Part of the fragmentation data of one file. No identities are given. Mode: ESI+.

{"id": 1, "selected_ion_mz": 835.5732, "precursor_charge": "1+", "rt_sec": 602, "peaks": [[99.0821,15],[101.0629,17],[133.0888,18],[147.1015,2],[157.1199,6],[584.6368,2],[833.6291,18],[835.5785,100]]}

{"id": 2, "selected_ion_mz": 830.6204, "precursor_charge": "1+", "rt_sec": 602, "peaks": [[97.0649,4],[99.0821,80],[101.0979,13],[115.0769,28],[117.0928,7],[117.0979,4],[157.1259,24],[158.1278,10],[159.1389,5],[215.1694,3],[273.2109,4],[310.2285,3],[535.8696,4],[830.6205,100]]}

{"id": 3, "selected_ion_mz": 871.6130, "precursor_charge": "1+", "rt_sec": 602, "peaks": [[101.0963,63],[101.0979,100],[101.0994,23],[103.0777,22],[103.0793,17],[131.1091,33],[133.0852,35],[145.1245,31],[145.1264,36],[147.1034,24],[177.1147,19],[871.6165,61],[871.6212,42],[871.6258,20]]}

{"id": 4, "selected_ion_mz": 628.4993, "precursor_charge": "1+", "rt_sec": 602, "peaks": [[100.1230,19],[179.1077,17],[257.2487,23],[259.2549,30],[302.2780,10],[323.2094,14],[389.3250,4],[405.1953,10],[451.2646,20],[536.4221,20],[611.4666,33],[611.4861,23],[628.5037,100],[628.5076,20]]}

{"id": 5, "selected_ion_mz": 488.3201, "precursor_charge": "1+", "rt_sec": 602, "peaks": [[121.0641,5],[133.0670,5],[151.0782,25],[179.0697,13],[179.0739,12],[225.0769,23],[281.1402,33],[282.1427,7],[355.2157,100],[356.2171,16],[371.2341,4],[397.2221,7],[399.2466,6],[411.2745,10]]}

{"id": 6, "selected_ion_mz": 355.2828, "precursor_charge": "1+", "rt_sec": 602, "peaks": [[95.0869,24],[97.1007,9],[105.0720,16],[109.1012,27],[117.0706,12],[119.0866,18],[161.1346,12],[205.1227,15],[337.3208,11],[355.2812,69],[355.2842,100],[355.2872,47]]}

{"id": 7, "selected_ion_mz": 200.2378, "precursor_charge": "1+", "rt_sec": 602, "peaks": [[116.1457,5],[117.1493,8],[200.2386,20],[200.2408,100]]}

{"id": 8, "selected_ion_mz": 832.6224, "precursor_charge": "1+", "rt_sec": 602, "peaks": [[99.0821,67],[101.0963,8],[103.0761,4],[115.0769,15],[117.0945,7],[157.1259,24],[158.1278,7],[215.1671,6],[830.6251,100],[832.6302,17]]}

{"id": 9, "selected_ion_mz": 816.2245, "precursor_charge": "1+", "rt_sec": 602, "peaks": [[101.0979,100],[101.0994,73],[102.0678,25],[117.0928,35],[145.1245,30],[203.1674,32],[307.7285,25],[313.2334,29],[383.2685,30],[391.9548,29],[411.2841,27],[440.3078,30],[489.3482,36],[576.0599,29]]}

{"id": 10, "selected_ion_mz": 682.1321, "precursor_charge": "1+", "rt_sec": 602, "peaks": [[101.0613,26],[101.0979,100],[101.0994,26],[133.0888,29],[145.1245,40],[146.1295,20],[191.1578,17],[203.1719,19],[322.7352,16],[667.9484,16],[676.4581,23],[680.1498,49],[680.4878,31],[682.1295,16]]}

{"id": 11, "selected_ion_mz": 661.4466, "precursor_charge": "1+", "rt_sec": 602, "peaks": [[101.0613,33],[101.0629,32],[101.0963,73],[101.0979,51],[101.0994,38],[103.0761,28],[103.0777,67],[117.0928,30],[129.0939,42],[133.0870,100],[133.0888,67],[145.1264,36],[235.1565,48],[329.7452,27]]}

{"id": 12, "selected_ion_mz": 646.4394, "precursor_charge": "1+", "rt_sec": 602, "peaks": [[101.0963,57],[101.0979,100],[133.0852,35],[145.1264,43],[147.1015,49],[189.1486,38],[191.1294,54],[203.1674,26],[278.7104,42],[308.2388,28],[356.9154,23],[358.7628,25],[435.3084,27],[512.7349,23]]}

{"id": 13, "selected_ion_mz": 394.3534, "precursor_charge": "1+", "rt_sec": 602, "peaks": [[110.1038,42],[133.0870,39],[155.0135,34],[192.1116,31],[195.0070,13],[195.1152,37],[195.1262,100],[228.1838,14],[267.1665,34],[333.3073,27],[377.3240,30],[377.3301,39],[378.3315,53],[378.3376,32]]}

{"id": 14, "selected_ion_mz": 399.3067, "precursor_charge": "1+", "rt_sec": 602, "peaks": [[103.9572,42],[107.0706,45],[107.0902,76],[121.0658,33],[124.9920,34],[143.0833,39],[187.0269,30],[223.0969,45],[223.0993,32],[303.2926,100],[303.3091,37],[353.3388,41],[381.3405,29],[399.3098,99]]}

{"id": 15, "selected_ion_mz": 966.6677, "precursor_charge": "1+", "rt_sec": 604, "peaks": [[101.0613,12],[101.0979,100],[102.0615,10],[103.0761,56],[117.0962,15],[131.1073,29],[133.0888,57],[145.1245,74],[147.1053,24],[186.1268,12],[189.1508,18],[191.1337,15],[948.6647,10],[966.6805,47]]}

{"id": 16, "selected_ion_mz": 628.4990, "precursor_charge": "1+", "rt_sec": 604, "peaks": [[97.1007,17],[213.2267,16],[257.2487,14],[421.2011,14],[493.2923,16],[505.2409,13],[581.4163,13],[611.4705,13],[611.4783,15],[628.4918,16],[628.4957,29],[628.4997,29],[628.5037,100],[628.5076,47]]}

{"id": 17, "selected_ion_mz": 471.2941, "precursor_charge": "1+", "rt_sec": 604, "peaks": [[107.0886,36],[121.0658,31],[151.0782,77],[179.0739,35],[225.0746,36],[225.0793,100],[250.1109,37],[281.1375,63],[281.1402,71],[281.1429,90],[324.1875,35],[355.2157,100],[355.2187,45],[380.2426,42]]}

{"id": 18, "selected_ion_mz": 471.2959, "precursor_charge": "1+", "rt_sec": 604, "peaks": [[112.0775,31],[135.1165,34],[151.0763,65],[151.0801,34],[151.0840,32],[158.1000,28],[179.0718,100],[204.1055,31],[225.0769,52],[225.0793,50],[269.2317,28],[281.1375,59],[281.1429,58],[355.2097,31]]}

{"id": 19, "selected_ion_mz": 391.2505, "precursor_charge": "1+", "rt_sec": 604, "peaks": [[133.1034,14],[148.9916,100],[155.0883,9],[167.0024,31],[167.0044,85],[167.0065,21],[212.2057,19],[279.1327,8],[291.2909,30],[320.3040,25],[339.2740,4],[356.2529,11]]}

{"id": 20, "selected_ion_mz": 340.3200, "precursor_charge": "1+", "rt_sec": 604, "peaks": [[95.0884,42],[97.0991,16],[265.2560,91],[266.2607,25],[300.1743,17],[322.3066,49],[322.3152,100],[322.3492,11],[323.2947,39],[323.3203,21],[340.3198,67]]}

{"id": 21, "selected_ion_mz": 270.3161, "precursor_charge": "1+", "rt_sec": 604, "peaks": [[270.3140,21],[270.3166,21],[270.3192,100],[270.3218,44]]}

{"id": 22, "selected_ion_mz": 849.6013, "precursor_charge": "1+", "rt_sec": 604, "peaks": [[101.0979,41],[103.0761,29],[103.0777,55],[103.0793,32],[133.0870,60],[133.0888,71],[145.1245,100],[145.1264,36],[147.0996,31],[147.1034,49],[177.1147,27],[189.1486,43],[315.7331,29],[658.6487,27]]}

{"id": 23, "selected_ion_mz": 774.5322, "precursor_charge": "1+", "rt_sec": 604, "peaks": [[99.0821,20],[101.0963,58],[101.0979,83],[103.0745,19],[103.0761,29],[103.0777,81],[103.0793,22],[117.0945,19],[133.0870,100],[133.0888,72],[145.1226,41],[145.1245,27],[145.1264,28],[189.1508,24]]}

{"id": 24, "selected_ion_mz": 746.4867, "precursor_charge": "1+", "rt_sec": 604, "peaks": [[101.0947,55],[101.0963,100],[103.0761,55],[103.0777,51],[133.0870,63],[133.0888,47],[145.1245,95],[145.1264,52],[189.1486,44],[203.1696,64],[307.7341,52],[744.8392,69],[744.8434,69],[744.8478,51]]}

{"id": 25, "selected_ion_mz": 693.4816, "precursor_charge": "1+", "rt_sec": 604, "peaks": [[101.0613,41],[101.0979,99],[103.0761,72],[129.0939,39],[133.0888,41],[145.1245,100],[145.1264,70],[189.1508,50],[191.1316,34],[235.1565,36],[278.7104,35],[357.9102,39],[680.9413,34],[689.4792,36]]}

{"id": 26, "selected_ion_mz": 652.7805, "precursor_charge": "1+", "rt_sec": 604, "peaks": [[101.0963,47],[101.0979,100],[103.0761,51],[103.0777,45],[131.1091,21],[133.0852,23],[133.0870,20],[133.0888,44],[145.1226,24],[177.1126,45],[203.1674,20],[274.1808,21],[650.7963,36],[652.7812,21]]}

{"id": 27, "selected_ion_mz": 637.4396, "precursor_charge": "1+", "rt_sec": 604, "peaks": [[101.0963,40],[101.0979,100],[103.0761,37],[133.0870,46],[133.0888,38],[134.0916,24],[145.1245,57],[317.8989,30],[378.2577,27],[630.1171,26],[630.7797,29],[635.7864,31],[637.4371,81],[637.4411,24]]}

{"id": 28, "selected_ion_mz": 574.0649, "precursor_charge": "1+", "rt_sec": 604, "peaks": [[101.0979,35],[103.0761,33],[103.0809,51],[133.0888,72],[145.1245,100],[145.1264,63],[147.1034,33],[177.1126,32],[230.1502,36],[233.1760,43],[233.1784,34],[249.1721,32],[291.2181,36],[476.3340,35]]}

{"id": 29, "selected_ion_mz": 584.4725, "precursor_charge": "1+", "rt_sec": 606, "peaks": [[117.0723,15],[124.0785,17],[161.1226,17],[191.0966,18],[250.1134,19],[495.2562,19],[495.2597,17],[567.4447,34],[567.4522,42],[567.4560,32],[568.4540,18],[584.4648,52],[584.4763,100],[584.4801,40]]}

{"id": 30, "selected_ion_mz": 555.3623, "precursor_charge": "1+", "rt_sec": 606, "peaks": [[200.1089,16],[200.1111,17],[334.1300,15],[335.1389,13],[376.1768,20],[436.2816,14],[464.2575,31],[464.2609,32],[464.2643,55],[464.2677,100],[464.2711,48],[465.2659,14],[465.2693,32],[465.2762,15]]}

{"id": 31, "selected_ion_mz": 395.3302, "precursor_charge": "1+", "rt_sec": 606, "peaks": [[109.1029,28],[143.0871,26],[170.1065,24],[211.1527,24],[215.1810,25],[225.1694,26],[251.1842,31],[269.1928,31],[284.2515,24],[307.2436,33],[311.2397,42],[311.2425,39],[395.3315,54],[395.3346,100]]}

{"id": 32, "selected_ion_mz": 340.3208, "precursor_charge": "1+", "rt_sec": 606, "peaks": [[266.2710,4],[322.3010,15],[322.3123,29],[323.2947,29],[340.3227,100]]}

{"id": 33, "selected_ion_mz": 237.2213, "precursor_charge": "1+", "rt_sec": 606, "peaks": [[96.0570,16],[96.1268,2],[97.0649,45],[98.0701,15],[107.0509,13],[111.0826,48],[121.1023,16],[193.1995,14],[237.2208,100]]}

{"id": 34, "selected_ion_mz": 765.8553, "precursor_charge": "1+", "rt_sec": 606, "peaks": [[99.0805,25],[101.0947,29],[101.0963,52],[101.0979,100],[101.0994,25],[103.0761,56],[103.0777,38],[117.0928,31],[133.0870,65],[133.0888,83],[145.1226,26],[145.1245,77],[764.1854,27],[764.1898,34]]}

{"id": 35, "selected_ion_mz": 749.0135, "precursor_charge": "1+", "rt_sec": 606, "peaks": [[101.0947,42],[101.0963,58],[101.0979,34],[103.0761,42],[103.0777,58],[117.0911,21],[131.1073,21],[133.0870,100],[133.0888,77],[145.1226,22],[145.1245,42],[177.1168,25],[189.1530,22],[374.7346,19]]}

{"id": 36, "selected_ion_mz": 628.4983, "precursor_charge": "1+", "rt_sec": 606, "peaks": [[117.0723,36],[161.1186,21],[181.0885,31],[189.0900,23],[382.2513,25],[455.2615,29],[462.2406,26],[536.2977,23],[552.3238,21],[611.4666,26],[611.4861,18],[628.4957,18],[628.4997,94],[628.5037,100]]}

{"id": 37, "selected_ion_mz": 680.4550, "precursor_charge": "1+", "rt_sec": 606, "peaks": [[101.0979,63],[101.0994,36],[102.1030,30],[103.0777,72],[129.0921,47],[133.0870,100],[145.1226,27],[147.1034,43],[273.2030,32],[385.7785,30],[421.0292,28],[452.8068,27],[460.9233,27],[680.4589,38]]}

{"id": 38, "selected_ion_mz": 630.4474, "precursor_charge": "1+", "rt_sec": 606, "peaks": [[101.0613,57],[101.0629,42],[101.0963,44],[101.0979,97],[103.0761,100],[103.0777,58],[131.1091,76],[133.0888,61],[147.1034,47],[189.1508,54],[191.1294,86],[293.7152,58],[372.7824,46],[514.6653,43]]}

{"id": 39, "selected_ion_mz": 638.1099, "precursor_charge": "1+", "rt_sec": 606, "peaks": [[101.0963,55],[101.0979,58],[101.0994,37],[103.0745,33],[103.0777,54],[133.0870,100],[133.0888,67],[145.1245,78],[203.1696,33],[205.1476,35],[632.4359,41],[636.1212,51],[636.1292,51],[638.1076,53]]}

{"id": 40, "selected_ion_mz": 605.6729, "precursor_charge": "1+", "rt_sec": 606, "peaks": [[101.0613,77],[102.0694,67],[103.0761,74],[117.0877,46],[133.0888,59],[147.1053,48],[191.1316,100],[223.1371,48],[282.1851,50],[311.2034,57],[323.2549,48],[332.9179,53],[361.2424,47],[380.2581,50]]}

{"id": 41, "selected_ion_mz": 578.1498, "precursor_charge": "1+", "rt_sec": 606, "peaks": [[101.0979,86],[198.1421,53],[230.1550,100],[288.6941,53],[315.2111,62],[332.2263,53],[332.7276,53],[344.2344,61],[409.2772,57],[434.2770,52],[442.7916,76],[489.8028,60],[499.8209,57],[570.7131,58]]}

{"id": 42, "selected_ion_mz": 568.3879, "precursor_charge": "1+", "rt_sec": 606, "peaks": [[101.0597,51],[101.0613,52],[103.0761,100],[131.0892,46],[133.0870,46],[145.1226,59],[145.1245,79],[205.1453,54],[219.1609,43],[470.3346,44],[559.3727,48],[568.3862,49],[568.3900,52],[568.3937,58]]}

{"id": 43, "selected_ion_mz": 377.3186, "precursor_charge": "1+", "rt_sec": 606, "peaks": [[157.1041,72],[166.0908,67],[209.1322,84],[210.1344,100],[255.2326,58]]}

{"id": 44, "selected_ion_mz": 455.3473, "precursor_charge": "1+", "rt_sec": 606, "peaks": [[133.0870,75],[188.1069,83],[283.1735,53],[318.1977,52],[340.2090,80],[340.2148,79],[340.2177,70],[340.7047,52],[340.7134,56],[340.7193,57],[341.2124,52],[348.7260,86],[351.1974,100],[351.2034,97]]}

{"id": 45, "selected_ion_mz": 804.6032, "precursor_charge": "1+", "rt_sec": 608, "peaks": [[99.0821,14],[116.0861,11],[131.0747,11],[133.0360,3],[133.0888,37],[134.0934,14],[175.1350,5],[177.1168,4],[265.1659,7],[397.2536,4],[591.3656,15],[709.8560,13],[787.5801,4],[804.6077,100]]}

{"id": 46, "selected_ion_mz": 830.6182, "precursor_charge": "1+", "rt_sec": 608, "peaks": [[99.0805,45],[99.0821,26],[99.0837,17],[116.0810,19],[117.0894,22],[117.0911,21],[131.0729,17],[131.1091,18],[157.1239,18],[183.1036,19],[600.8956,21],[830.6159,37],[830.6251,100],[830.6296,42]]}

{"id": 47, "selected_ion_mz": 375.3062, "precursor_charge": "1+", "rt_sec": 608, "peaks": [[95.0869,15],[155.0902,24],[156.0936,28],[169.1042,40],[225.1623,13],[249.1696,14],[251.1767,20],[251.1817,16],[341.3029,12],[375.3038,46],[375.3069,100],[375.3099,18]]}

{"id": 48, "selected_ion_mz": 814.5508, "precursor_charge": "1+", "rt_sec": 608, "peaks": [[101.0963,80],[109.0781,90],[117.0928,54],[132.1116,53],[133.0870,100],[133.0888,52],[203.1741,54],[307.7285,56],[331.7397,51],[455.3255,59],[514.3499,59],[606.6579,60],[615.0786,66],[641.1010,64]]}

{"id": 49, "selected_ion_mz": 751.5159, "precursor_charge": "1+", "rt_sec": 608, "peaks": [[101.0597,39],[101.0613,25],[101.0963,40],[101.0979,100],[103.0761,67],[103.0777,83],[133.0870,87],[133.0888,63],[145.1245,56],[145.1264,35],[147.1034,42],[147.1053,24],[189.1508,23],[749.8547,26]]}

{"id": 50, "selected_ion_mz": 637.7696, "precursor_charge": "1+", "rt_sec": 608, "peaks": [[99.0805,19],[101.0979,73],[103.0761,53],[103.0777,35],[117.0928,21],[133.0888,27],[145.1245,100],[145.1264,44],[161.1206,21],[189.1530,32],[314.7371,19],[631.7644,46],[635.7904,40],[637.7723,30]]}

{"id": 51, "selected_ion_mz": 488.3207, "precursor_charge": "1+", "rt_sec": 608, "peaks": [[133.0651,46],[133.0670,39],[151.0782,26],[161.0624,30],[179.0739,44],[179.0760,26],[193.0897,27],[281.1375,34],[281.1402,82],[355.2127,52],[355.2187,30],[397.2221,24],[397.2252,25],[411.2777,100]]}

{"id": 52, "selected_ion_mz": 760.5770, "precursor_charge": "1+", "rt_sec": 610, "peaks": [[102.0678,13],[117.0928,18],[133.0870,60],[133.0907,19],[134.0916,16],[177.1126,11],[177.1168,19],[409.1717,6],[494.9960,22],[547.3326,29],[548.3349,11],[667.3685,5],[760.5726,86],[760.5856,100]]}

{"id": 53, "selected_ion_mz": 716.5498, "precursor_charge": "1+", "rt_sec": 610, "peaks": [[127.1496,16],[133.0870,90],[133.0888,53],[228.1361,14],[284.1849,14],[353.2171,16],[503.3033,17],[503.3104,51],[503.3175,16],[504.3178,31],[716.5450,27],[716.5493,32],[716.5535,100],[716.5577,81]]}

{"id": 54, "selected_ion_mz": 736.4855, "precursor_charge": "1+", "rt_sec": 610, "peaks": [[101.0979,60],[101.0994,54],[107.0689,51],[133.0888,75],[145.1245,100],[145.1264,75],[177.1168,60],[381.7788,57],[396.7561,51],[442.9479,58],[463.3114,51],[734.7771,68],[734.8242,52],[736.4829,59]]}

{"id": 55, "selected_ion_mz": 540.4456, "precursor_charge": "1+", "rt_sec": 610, "peaks": [[191.1119,23],[257.2462,25],[257.2487,40],[271.2606,30],[299.0720,28],[301.2760,23],[301.2897,24],[303.2789,25],[335.1331,30],[523.4210,27],[523.4282,30],[523.4318,36],[540.4483,47],[540.4520,100]]}

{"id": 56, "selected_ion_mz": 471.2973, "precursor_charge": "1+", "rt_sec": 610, "peaks": [[107.0869,100],[119.0503,38],[135.0834,46],[161.0604,39],[179.0760,66],[235.1347,63],[267.0839,39],[269.1072,37],[281.1375,34],[281.1402,74],[281.1429,85],[282.1480,40],[343.1797,47],[430.1769,37]]}

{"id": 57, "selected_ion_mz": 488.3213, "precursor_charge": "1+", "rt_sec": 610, "peaks": [[107.0869,53],[133.0670,28],[137.0632,17],[151.0782,20],[161.0624,21],[179.0697,18],[207.0692,17],[281.1429,83],[282.1453,19],[355.2127,57],[356.2201,17],[397.2252,19],[411.2745,100],[412.2846,13]]}

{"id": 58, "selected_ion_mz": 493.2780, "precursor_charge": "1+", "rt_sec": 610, "peaks": [[107.0869,5],[107.0918,7],[109.0632,7],[133.0670,8],[161.0604,5],[183.0908,5],[207.0646,5],[211.0907,9],[343.1329,5],[440.2945,6],[493.2748,13],[493.2783,100],[493.2818,84],[493.2853,16]]}

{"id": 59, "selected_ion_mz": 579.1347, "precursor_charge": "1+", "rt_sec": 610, "peaks": [[101.0613,73],[101.0963,54],[103.0761,75],[103.0777,100],[133.0870,91],[145.1207,79],[190.1388,94],[208.1325,62],[208.1370,94],[234.1471,61],[273.1795,56],[275.1682,78],[312.8979,53],[313.8938,56]]}

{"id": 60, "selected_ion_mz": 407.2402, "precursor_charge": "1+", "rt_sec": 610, "peaks": [[130.0761,5],[248.1554,3],[389.3405,7],[407.2401,100],[407.2433,56]]}

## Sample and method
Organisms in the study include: Penicillium atramentosum, Vibrio cholerae O1 biovar El Tor
Mass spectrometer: timsTOF fleX
Preparation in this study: LC-TIMS-MS/MS and MALDI-TIMS-qTOF imaging on a timsTOF fleX; samples at 1 mg/mL in methanol.
Sample: method: timsTOF fleX
Dataset: TIMSCONVERT Raw Data LC-TIMS-MS/MS MALDI-TIMS-qTOF-DD MAALDI-TIMS-qTOF-IMS
Tags: timsconvert, penicillium, vibrio cholerae
